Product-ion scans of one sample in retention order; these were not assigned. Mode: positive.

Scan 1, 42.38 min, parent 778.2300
peaks = [(743.097,100),(505.053,32),(447.039,15),(503.088,14),(521.131,14),(431.133,13),(504.051,12),(373.041,11),(280.947,11),(371.115,11),(429.147,9),(741.704,9),(355.029,9),(183.970,9)]

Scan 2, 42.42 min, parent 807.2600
peaks = [(744.075,100),(506.096,75),(505.142,50),(504.143,43),(431.110,42),(280.984,33),(373.172,33),(372.065,33),(430.080,33),(432.102,32),(183.995,26),(283.001,26),(357.106,25),(371.158,24)]

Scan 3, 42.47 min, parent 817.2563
peaks = [(600.543,100),(601.557,58),(599.623,20),(633.649,13),(653.041,4),(800.828,4),(645.632,4),(632.531,3),(799.696,3),(664.227,2),(563.156,2),(184.020,2),(772.649,2),(755.574,2)]

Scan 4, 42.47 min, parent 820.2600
peaks = [(647.524,100),(648.522,61),(194.926,18),(625.549,16),(802.605,7),(575.529,6),(626.579,6),(602.618,4),(635.643,4),(801.783,4),(761.524,4),(184.073,3),(634.751,3),(666.536,3)]

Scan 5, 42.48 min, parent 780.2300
peaks = [(745.187,100),(744.532,22),(505.050,21),(507.087,19),(447.085,13),(373.143,13),(506.154,12),(431.186,10),(357.087,8),(449.086,7),(372.128,7),(433.093,7),(504.027,6),(762.566,6)]

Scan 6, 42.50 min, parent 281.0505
peaks = [(263.242,100),(221.123,14),(245.185,12),(223.102,9),(235.169,7),(123.147,7),(207.087,6),(239.100,6),(179.060,5),(253.175,5),(249.054,5),(151.145,5),(105.046,5),(205.135,5)]

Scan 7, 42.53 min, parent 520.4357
peaks = [(475.456,100),(502.222,96),(503.380,83),(214.968,56),(282.091,41),(504.152,28),(415.990,27),(474.707,26),(447.359,23),(154.996,23),(303.115,20),(413.912,19),(331.370,16),(345.342,16)]

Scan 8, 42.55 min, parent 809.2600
peaks = [(746.238,100),(624.566,87),(506.185,54),(507.169,35),(283.147,30),(431.157,29),(374.125,28),(508.224,27),(432.210,23),(373.190,23),(357.198,22),(637.653,20),(623.663,20),(505.123,19)]

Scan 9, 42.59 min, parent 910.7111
peaks = [(791.553,100),(892.897,38),(850.586,29),(792.421,29),(650.580,25),(893.792,17),(823.681,16),(725.737,13),(851.573,12),(847.470,11),(430.171,10),(701.786,9),(726.529,8),(757.004,8)]

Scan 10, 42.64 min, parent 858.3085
peaks = [(673.579,100),(771.568,32),(770.586,10),(840.669,10),(672.890,7),(208.023,5),(598.556,5),(283.031,5),(760.647,4),(798.565,4),(822.796,4),(671.641,4),(839.719,4),(651.436,4)]

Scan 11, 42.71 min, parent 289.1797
peaks = [(271.282,100),(106.095,55),(229.088,37),(243.168,24),(272.313,24),(231.172,17),(228.057,17),(247.256,14),(175.070,11),(253.201,10),(245.217,10),(244.139,10),(189.132,10),(163.174,9)]

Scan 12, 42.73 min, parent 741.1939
peaks = [(722.681,100),(723.628,77),(600.684,59),(682.616,57),(643.672,56),(613.164,40),(683.681,39),(353.150,32),(503.318,31),(696.418,30),(679.761,28),(184.089,28),(249.811,27),(697.556,25)]

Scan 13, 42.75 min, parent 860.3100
peaks = [(675.634,100),(842.672,24),(773.620,23),(841.796,18),(674.676,12),(802.602,11),(762.728,10),(600.677,9),(843.659,9),(762.034,9),(599.640,8),(653.630,7),(786.499,6),(657.553,6)]

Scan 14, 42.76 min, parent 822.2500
peaks = [(184.073,100),(195.003,26),(222.013,15),(185.077,5),(459.241,5),(649.517,5),(632.716,5),(200.903,4),(188.215,4),(163.996,4),(217.790,4),(742.186,3),(102.029,3),(309.981,3)]

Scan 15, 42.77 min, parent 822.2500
peaks = [(575.530,100),(804.623,44),(649.598,44),(803.740,17),(650.668,16),(637.609,15),(648.601,11),(805.812,10),(184.043,9),(623.535,9),(560.300,8),(748.477,6),(496.452,6),(727.298,6)]

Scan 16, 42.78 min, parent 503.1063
peaks = [(149.045,100),(299.062,80),(281.051,64),(344.976,46),(415.036,43),(167.055,22),(221.084,22),(359.029,21),(326.965,13),(341.018,11),(147.066,9),(239.095,8),(283.030,2),(225.043,1)]

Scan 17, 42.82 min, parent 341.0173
peaks = [(324.909,100),(323.204,25),(326.019,21),(281.085,18),(322.232,10),(295.111,8),(305.246,7),(285.210,6),(267.270,6),(326.818,6),(296.242,6),(299.121,6),(97.076,5),(268.277,5)]

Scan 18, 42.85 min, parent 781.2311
peaks = [(781.239,100),(747.050,4),(184.012,1),(507.117,1),(723.617,1),(764.712,1)]

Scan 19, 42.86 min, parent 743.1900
peaks = [(383.273,100),(382.280,90),(725.644,66),(602.593,61),(571.662,32),(549.637,27),(194.922,26),(724.681,25),(685.493,22),(684.518,20),(645.583,20),(680.646,20),(707.449,18),(683.582,17)]

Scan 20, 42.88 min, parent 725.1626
peaks = [(666.486,100),(627.632,99),(665.502,83),(707.639,59),(184.076,51),(679.804,48),(706.689,38),(626.473,30),(708.528,25),(680.607,25),(584.662,22),(609.549,20),(540.466,20),(689.429,20)]

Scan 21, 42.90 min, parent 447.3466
peaks = [(289.070,100),(141.081,63),(307.166,17),(85.086,14),(99.112,13),(148.950,3),(289.888,1),(287.062,1)]

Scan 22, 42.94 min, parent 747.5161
peaks = [(575.455,100),(729.526,94),(184.055,27),(365.338,24),(649.568,18),(364.281,17),(301.087,15),(469.423,15),(362.245,13),(606.595,13),(730.267,12),(434.343,12),(435.286,11),(433.230,9)]

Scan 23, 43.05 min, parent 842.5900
peaks = [(625.527,100),(657.607,11),(626.215,4),(797.615,2),(824.618,2),(586.299,1),(198.878,1)]

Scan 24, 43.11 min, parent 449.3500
peaks = [(291.146,100),(290.182,94),(141.106,65),(142.090,58),(289.140,41),(99.074,19),(85.098,19),(309.243,18),(308.191,17),(143.107,12),(100.092,11),(86.117,9),(431.391,6),(307.233,5)]

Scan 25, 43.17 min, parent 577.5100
peaks = [(559.421,100),(560.445,85),(263.280,79),(320.269,67),(321.276,66),(503.535,63),(264.285,57),(265.303,50),(239.247,48),(319.298,41),(240.222,40),(568.940,27),(247.279,27),(359.169,22)]

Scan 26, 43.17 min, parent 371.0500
peaks = [(195.036,100),(116.968,15),(329.007,11),(310.997,10),(268.950,9),(355.070,6),(371.055,6),(285.010,5),(353.044,4),(159.015,3),(192.898,2),(118.984,2),(252.955,2),(161.031,1)]

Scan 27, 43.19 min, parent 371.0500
peaks = [(355.073,100),(329.013,45),(259.243,16),(353.027,12),(195.033,11),(310.975,6),(241.130,5),(146.985,4),(294.976,4),(128.954,4),(355.775,3),(325.237,2),(269.060,1),(203.057,1)]

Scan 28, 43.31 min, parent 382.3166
peaks = [(103.059,100),(175.066,59),(337.282,30),(364.361,17),(365.314,7),(327.186,4),(322.383,4),(346.387,3),(347.210,2),(284.999,2),(220.218,2),(318.367,2),(323.359,2),(319.215,1)]

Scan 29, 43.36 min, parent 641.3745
peaks = [(194.977,100),(623.604,14),(578.496,12),(355.343,6),(624.529,6),(622.905,6),(469.467,5),(596.610,5),(456.442,4),(595.775,4),(507.175,3),(195.813,3),(525.010,3),(453.152,3)]

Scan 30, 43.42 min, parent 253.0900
peaks = [(210.957,100),(235.127,98),(194.971,67),(217.185,21),(207.180,11),(197.076,11),(193.045,10),(236.039,9),(151.136,6),(137.161,5),(225.129,5),(195.904,5),(123.147,4),(169.082,4)]

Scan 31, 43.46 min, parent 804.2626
peaks = [(503.049,100),(429.045,63),(371.065,62),(445.114,59),(741.237,55),(281.008,43),(355.076,43),(519.063,24),(740.596,18),(297.037,17),(619.517,15),(340.984,13),(786.631,8),(266.925,6)]

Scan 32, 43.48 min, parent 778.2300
peaks = [(743.115,100),(505.119,28),(184.027,17),(447.107,13),(373.185,13),(431.166,11),(503.163,10),(504.203,9),(445.230,8),(371.125,8),(355.155,8),(281.113,8),(430.108,7),(357.059,6)]

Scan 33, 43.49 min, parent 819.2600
peaks = [(575.552,100),(647.563,52),(602.561,47),(601.572,41),(634.756,6),(625.639,3),(603.241,3),(774.588,3),(801.296,3),(633.855,2),(194.998,2),(198.912,2),(576.723,2),(563.809,1)]

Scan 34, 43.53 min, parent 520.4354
peaks = [(475.325,100),(502.376,60),(503.466,57),(457.255,28),(447.369,15),(512.008,15),(416.083,13),(504.296,12),(419.318,10),(415.192,8),(279.890,8),(169.181,8),(462.303,8),(155.116,8)]

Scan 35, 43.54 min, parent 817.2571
peaks = [(601.518,100),(198.974,94),(184.073,60),(109.100,12),(339.289,11),(562.244,9),(95.086,7),(265.251,7),(247.924,7),(545.496,7),(345.320,6),(110.973,6),(337.272,6),(152.168,6)]

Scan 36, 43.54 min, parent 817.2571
peaks = [(601.528,100),(633.672,16),(600.765,6),(602.266,5),(198.899,2),(646.613,2),(773.509,2),(645.573,1),(632.601,1),(799.567,1),(184.063,1),(755.493,1),(337.307,1),(562.303,1)]

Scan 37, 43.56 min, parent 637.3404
peaks = [(431.182,100),(375.130,42),(353.172,23),(297.122,15),(367.216,12),(581.270,10),(229.061,6),(285.117,5),(432.207,5),(385.204,4),(215.119,4),(417.201,4),(311.130,4),(337.195,4)]

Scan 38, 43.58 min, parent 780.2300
peaks = [(184.073,100),(185.077,13),(563.504,9),(198.975,8),(679.404,3),(465.717,3),(584.955,3),(749.976,2),(229.856,2),(393.297,2),(628.693,2),(315.289,2),(315.024,2),(91.958,2)]

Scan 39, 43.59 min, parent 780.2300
peaks = [(563.555,100),(745.231,61),(183.996,36),(721.527,33),(639.625,29),(762.596,22),(735.613,19),(505.223,15),(431.192,15),(744.426,14),(507.165,13),(761.740,10),(373.234,9),(621.529,8)]

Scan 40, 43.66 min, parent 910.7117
peaks = [(650.613,100),(892.645,65),(725.669,53),(791.644,52),(893.653,34),(649.592,33),(823.562,32),(651.593,29),(648.558,25),(283.021,25),(575.402,23),(605.324,19),(850.774,18),(604.450,18)]

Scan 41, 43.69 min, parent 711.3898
peaks = [(666.500,100),(648.458,24),(653.407,12),(665.530,5),(693.540,4),(610.505,4),(647.546,2),(525.579,2),(654.140,2),(651.606,1),(623.385,1),(389.286,1),(587.472,1),(667.520,1)]

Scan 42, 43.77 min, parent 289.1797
peaks = [(271.149,100),(228.290,50),(272.176,34),(229.089,29),(243.169,22),(247.208,18),(248.259,15),(231.220,15),(189.147,14),(233.264,13),(149.197,12),(107.088,12),(201.108,11),(179.198,10)]

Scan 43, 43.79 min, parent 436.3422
peaks = [(100.112,100),(149.023,58),(98.984,54),(212.949,11),(166.998,8),(123.116,7),(368.076,6),(143.018,6),(290.758,6),(161.160,6),(368.991,6),(343.865,6),(400.352,6),(262.031,6)]

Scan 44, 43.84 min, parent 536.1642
peaks = [(299.062,100),(281.051,84),(149.045,62),(415.037,41),(344.976,26),(221.084,14),(359.029,14),(167.055,13),(223.064,11),(341.018,10),(326.966,7),(239.094,6),(225.043,6),(147.066,4)]

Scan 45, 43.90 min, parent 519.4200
peaks = [(501.345,100),(474.328,58),(502.473,34),(503.259,32),(429.021,24),(415.009,19),(459.236,18),(460.326,16),(461.386,15),(445.301,12),(483.413,11),(473.296,8),(427.250,8),(281.057,8)]

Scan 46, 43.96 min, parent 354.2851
peaks = [(103.032,100),(175.019,74),(337.191,39),(336.240,12),(266.921,11),(309.065,4),(294.195,1),(334.901,1),(164.072,1)]

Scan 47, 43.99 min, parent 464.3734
peaks = [(156.175,100),(264.268,74),(100.112,70),(123.081,70),(149.023,65),(97.065,61),(95.086,59),(171.138,58),(464.377,58),(157.178,51),(198.819,45),(184.073,44),(300.106,40),(171.788,39)]

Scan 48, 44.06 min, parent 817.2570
peaks = [(184.073,100),(198.974,56),(185.077,10),(195.002,6),(193.037,4),(235.048,4),(515.281,3),(224.990,2),(661.069,2),(578.045,2),(262.855,2),(669.370,2),(484.386,2),(657.753,2)]

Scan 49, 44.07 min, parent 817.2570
peaks = [(632.580,100),(600.521,50),(184.063,40),(631.708,38),(599.544,35),(799.682,26),(798.751,23),(645.571,19),(198.925,17),(624.608,14),(562.351,14),(757.616,13),(630.596,11),(577.379,11)]

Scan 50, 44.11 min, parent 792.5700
peaks = [(575.508,100),(607.581,40),(437.145,14),(606.560,7),(792.581,7),(651.502,7),(605.580,5),(774.536,4),(463.117,4),(775.578,3),(747.447,3),(729.266,2),(608.441,2),(621.597,2)]

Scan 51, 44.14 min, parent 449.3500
peaks = [(291.091,100),(290.112,97),(141.049,58),(142.060,52),(289.073,36),(85.122,22),(308.132,17),(309.098,16),(143.058,15),(99.071,14),(100.091,10),(431.304,8),(449.346,8),(148.937,7)]

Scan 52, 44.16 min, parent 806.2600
peaks = [(621.522,100),(788.583,94),(743.056,89),(183.968,69),(505.166,66),(724.561,57),(503.029,41),(355.012,34),(431.028,34),(746.531,32),(787.672,31),(504.176,31),(719.454,29),(281.071,27)]

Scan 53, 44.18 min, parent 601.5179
peaks = [(601.525,100),(319.331,23),(265.212,21),(313.381,16),(345.256,14),(263.260,14),(583.572,10),(314.187,9),(584.471,7),(527.540,7),(315.263,7),(321.275,7),(541.379,6),(545.682,5)]

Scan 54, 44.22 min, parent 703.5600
peaks = [(183.995,100),(185.038,31),(685.605,16),(186.070,11),(644.499,1),(643.606,1),(686.558,1)]

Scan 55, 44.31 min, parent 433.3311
peaks = [(275.066,100),(289.120,90),(141.036,59),(127.070,48),(320.913,48),(322.899,33),(85.095,32),(293.166,25),(415.304,21),(148.999,20),(307.218,19),(99.078,13),(416.371,6),(370.146,6)]

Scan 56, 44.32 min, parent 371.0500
peaks = [(195.036,100),(116.968,14),(329.008,11),(310.997,10),(268.950,8),(371.055,6),(353.044,5),(159.015,3),(118.984,2),(192.898,2),(252.955,2),(295.002,2),(161.031,2)]

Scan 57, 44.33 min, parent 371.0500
peaks = [(328.969,100),(259.123,48),(355.118,45),(195.010,23),(353.164,21),(147.065,15),(241.153,15),(128.994,13),(311.001,13),(294.958,10),(329.697,6),(326.240,6),(325.254,5),(354.148,4)]

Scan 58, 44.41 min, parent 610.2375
peaks = [(355.070,100),(184.073,47),(285.010,29),(221.084,26),(104.107,22),(299.062,19),(149.045,14),(281.051,13),(400.984,11),(185.077,11),(239.095,10),(415.036,7),(418.996,6),(266.999,5)]

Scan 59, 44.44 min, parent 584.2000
peaks = [(535.173,100),(237.028,17),(239.020,13),(238.060,6),(534.271,6),(373.083,4),(313.103,2),(371.174,2),(311.144,2),(536.086,1),(533.258,1),(372.170,1),(312.057,1)]

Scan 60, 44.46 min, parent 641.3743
peaks = [(194.968,100),(517.487,45),(623.458,30),(595.657,13),(624.537,10),(583.405,9),(596.467,9),(518.477,9),(578.438,8),(456.305,7),(535.718,7),(622.625,6),(536.373,6),(355.300,5)]

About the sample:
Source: Mus musculus
Mass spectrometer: LTQ Orbitrap Velos
Study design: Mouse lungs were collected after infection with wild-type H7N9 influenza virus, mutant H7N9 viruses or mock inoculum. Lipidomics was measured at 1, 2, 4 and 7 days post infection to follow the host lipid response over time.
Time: 7 days
Method: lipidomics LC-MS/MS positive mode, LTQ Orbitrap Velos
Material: lung
Title: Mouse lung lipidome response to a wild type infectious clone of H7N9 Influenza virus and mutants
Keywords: omics, lipidomics, H7N9
MassIVE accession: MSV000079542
